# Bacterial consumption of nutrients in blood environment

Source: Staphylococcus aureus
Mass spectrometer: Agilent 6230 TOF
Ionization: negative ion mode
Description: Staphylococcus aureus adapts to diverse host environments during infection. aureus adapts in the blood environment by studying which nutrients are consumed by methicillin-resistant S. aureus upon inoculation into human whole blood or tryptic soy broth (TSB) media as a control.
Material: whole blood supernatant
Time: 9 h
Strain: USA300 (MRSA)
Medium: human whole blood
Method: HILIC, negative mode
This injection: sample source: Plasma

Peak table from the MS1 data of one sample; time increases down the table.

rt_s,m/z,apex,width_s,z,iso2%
1005,436.871,6.4e3,20,-,-
1006,284.942,7.1e3,17,-,-
1008,528.839,5.9e3,71,-,-
1009,362.881,1.4e4,24,-,-
1009,362.932,8.8e3,21,-,-
1009,294.946,7.9e3,10,-,-
1009,137.004,7.6e3,10,-,-
1009,360.893,6.6e3,9,-,-
1010,326.906,6.0e3,45,-,-
1011,90.133,1.5e4,15,-,-
1011,498.844,6.4e3,16,-,-
1012,289.943,8.3e3,18,-,-
1013,1037.989,9.2e3,7,-,-
1013,258.923,8.4e3,13,-,-
1013,566.853,7.2e3,11,-,-
1013,582.839,6.0e3,8,-,-
1014,212.958,1.2e4,20,-,-
1014,368.899,1.1e4,87,-,-
1014,342.996,7.4e3,14,-,-
1014,524.828,6.7e3,22,-,-
1015,440.880,9.9e3,91,-,-
1015,374.907,8.2e3,34,-,-
1015,284.942,7.6e3,16,-,-
1015,452.859,7.5e3,87,-,-
1015,506.863,7.0e3,10,-,-
1015,422.864,6.3e3,39,-,-
1016,362.888,1.4e4,17,-,-
1016,436.870,6.5e3,11,-,-
1016,454.856,6.2e3,23,-,-
1017,175.964,8.5e3,68,-,-
1017,400.901,6.1e3,8,-,-
1018,474.867,6.3e3,41,-,-
1019,444.890,7.1e3,5,-,-
1020,90.135,1.5e4,9,-,-
1022,190.931,8.4e3,97,-,-
1022,398.898,7.8e3,11,-,-
1023,436.876,7.2e3,33,-,-
1024,236.944,6.8e3,8,-,-
1025,252.943,6.4e3,13,-,-
1025,490.870,6.4e3,11,-,-
1026,448.859,5.9e3,66,-,-
1027,362.881,1.3e4,32,-,-
1027,98.966,9.4e3,83,-,-
1027,289.939,7.7e3,25,-,-
1027,566.848,6.2e3,6,-,-
1027,352.912,6.1e3,12,-,-
1027,1023.561,6.0e3,15,-,-
1028,252.938,7.5e3,53,-,-
1031,544.834,7.2e3,130,-,-
1031,470.864,5.9e3,38,-,-
1031,424.893,5.9e3,4,-,-
1032,128.969,1.3e4,7,-,-
1032,500.852,6.2e3,18,-,-
1034,274.949,1.4e4,40,-,-
1034,528.834,6.1e3,10,-,-
1034,116.927,6.1e3,34,-,-
1035,262.928,8.8e3,66,-,-
1035,422.859,6.1e3,12,-,-
1036,466.870,7.6e3,27,-,-
1036,294.893,7.6e3,29,-,-
1037,290.935,1.0e4,53,-,-
1037,240.932,9.4e3,25,-,-
1037,550.857,7.4e3,48,-,-
1037,566.847,6.9e3,12,-,-
1038,236.949,6.9e3,14,-,-
1038,374.901,6.7e3,12,-,-
1038,590.807,6.1e3,39,-,-
1039,374.905,8.3e3,72,-,-
1039,160.972,7.5e3,21,-,-
1040,212.957,1.2e4,46,-,-
1040,354.921,8.2e3,16,-,-
1040,217.019,5.9e3,21,-,-
1041,235.032,6.9e3,68,-,-
1041,294.945,6.7e3,27,-,-
1042,342.993,7.8e3,30,-,-
1042,234.915,7.3e3,6,-,-
1042,195.936,6.0e3,25,-,-
1043,346.911,9.8e3,15,-,-
1043,240.928,8.3e3,6,-,-
1043,284.939,7.2e3,10,-,-
1045,90.135,1.6e4,19,-,-
1045,338.901,7.2e3,8,-,-
1046,278.926,1.4e4,129,-,-
1046,236.945,6.1e3,12,-,-
1047,75.981,5.9e3,293,-,-
1048,468.861,6.8e3,12,-,-
1048,489.883,6.1e3,28,-,-
1050,128.971,1.4e4,49,-,-
1050,550.854,7.2e3,18,-,-
1051,506.866,7.4e3,20,-,-
1051,206.958,7.2e3,56,-,-
1051,462.846,6.4e3,15,-,-
1052,312.908,7.6e3,117,-,-
1052,444.878,6.9e3,7,-,-
1053,283.002,7.6e3,61,-,-
1053,354.919,6.6e3,7,-,-
1054,352.914,7.5e3,34,-,-
1054,566.855,7.5e3,57,-,-
1054,446.875,7.1e3,39,-,-
1054,456.869,6.3e3,40,-,-
1055,376.908,1.0e4,244,-,-
1055,438.882,9.4e3,12,-,-
1055,360.887,6.7e3,26,-,-
1055,231.956,6.4e3,16,-,-
1056,281.005,1.0e4,23,-,-
1056,444.889,7.6e3,30,-,-
1057,90.131,1.5e4,11,-,-
1057,514.841,6.2e3,8,-,-
1058,530.827,6.6e3,89,-,-
1058,468.869,6.1e3,16,-,-
1059,440.879,8.6e3,14,-,-
1060,111.860,1.1e4,8,-,-
1061,424.886,5.9e3,51,-,-
1062,454.853,6.2e3,7,-,-
1062,276.923,6.2e3,44,-,-
1063,250.963,1.1e4,133,-,-
1063,240.933,9.6e3,6,-,-
1064,438.877,8.0e3,6,-,-
1065,209.955,1.6e4,8,-,-
1065,258.922,8.1e3,30,-,-
1065,236.948,6.6e3,9,-,-
1066,262.930,9.9e3,18,-,-
1067,500.852,6.4e3,38,-,-
1068,504.884,1.5e4,94,-,-
1068,240.929,8.9e3,10,-,-
1068,234.917,8.8e3,216,-,-
1068,460.869,7.4e3,67,-,-
1069,211.961,9.4e3,25,-,-
1070,436.875,6.9e3,29,-,-
1070,318.931,6.5e3,9,-,-
1071,209.960,1.8e4,5,-,-
1071,468.860,6.0e3,4,-,-
1072,438.880,9.8e3,70,-,-
1072,482.858,6.0e3,40,-,-
1074,205.961,8.5e3,15,-,-
1075,356.914,1.0e4,134,-,-
1075,440.880,9.8e3,80,-,-
1075,434.870,6.3e3,70,-,-
1075,231.953,6.3e3,27,-,-
1075,318.927,5.8e3,16,-,-
1076,240.934,9.0e3,6,-,-
1076,168.981,8.6e3,142,-,-
1076,398.903,7.3e3,21,-,-
1076,252.935,6.3e3,12,-,-
1077,506.862,7.7e3,31,-,-
1077,466.872,7.3e3,46,-,-
1077,396.912,5.9e3,8,-,-
1078,354.922,8.2e3,29,-,-
1078,582.840,6.2e3,18,-,-
1079,362.888,1.5e4,9,-,-
1079,116.927,5.9e3,17,-,-
1080,1035.788,6.8e3,7,-,-
1080,422.859,5.9e3,20,-,-
1081,1022.566,8.9e3,10,-,-
1081,360.888,6.8e3,18,-,-
1082,196.951,1.0e4,15,-,-
1084,209.956,1.6e4,11,-,-
1085,90.133,1.6e4,15,-,-
1086,444.891,7.3e3,13,-,-
1086,231.955,6.3e3,91,-,-
1086,276.926,6.2e3,9,-,-
1087,374.910,7.8e3,8,-,-
1087,171.063,5.8e3,17,-,-
1088,532.832,7.2e3,113,-,-
1088,236.948,7.2e3,8,-,-
1088,489.884,6.8e3,23,-,-
1089,289.940,8.7e3,44,-,-
1089,444.884,7.3e3,39,-,-
1090,283.003,7.9e3,116,-,-
1090,252.933,6.6e3,22,-,-
1090,424.887,6.2e3,4,-,-
1091,440.877,7.8e3,17,-,-
1091,522.831,7.5e3,76,-,-
1092,211.956,7.7e3,4,-,-
1092,490.879,6.3e3,4,-,-
1093,362.881,1.5e4,97,-,-
1093,362.930,8.9e3,12,-,-
1093,338.902,6.5e3,49,-,-
1095,196.946,9.8e3,10,-,-
1095,486.866,7.7e3,108,-,-
1096,175.964,8.1e3,55,-,-
1096,234.919,7.8e3,15,-,-
1096,454.860,7.2e3,39,-,-
1097,196.953,1.1e4,17,-,-
1097,205.960,7.7e3,29,-,-
1098,168.982,8.7e3,7,-,-
1098,294.924,7.3e3,7,-,-
1099,281.940,9.8e3,226,-,-
1099,258.921,7.9e3,16,-,-
1099,354.925,7.8e3,20,-,-
1100,466.877,7.7e3,6,-,-
1100,352.913,7.0e3,23,-,-
1100,116.927,6.4e3,7,-,-
1101,209.958,1.7e4,29,-,-
1101,276.922,6.8e3,10,-,-
1101,338.900,6.5e3,17,-,-
1101,500.860,6.4e3,11,-,-
1101,358.904,5.9e3,17,-,-
1102,289.942,8.6e3,30,-,-
1102,424.893,6.5e3,9,-,-
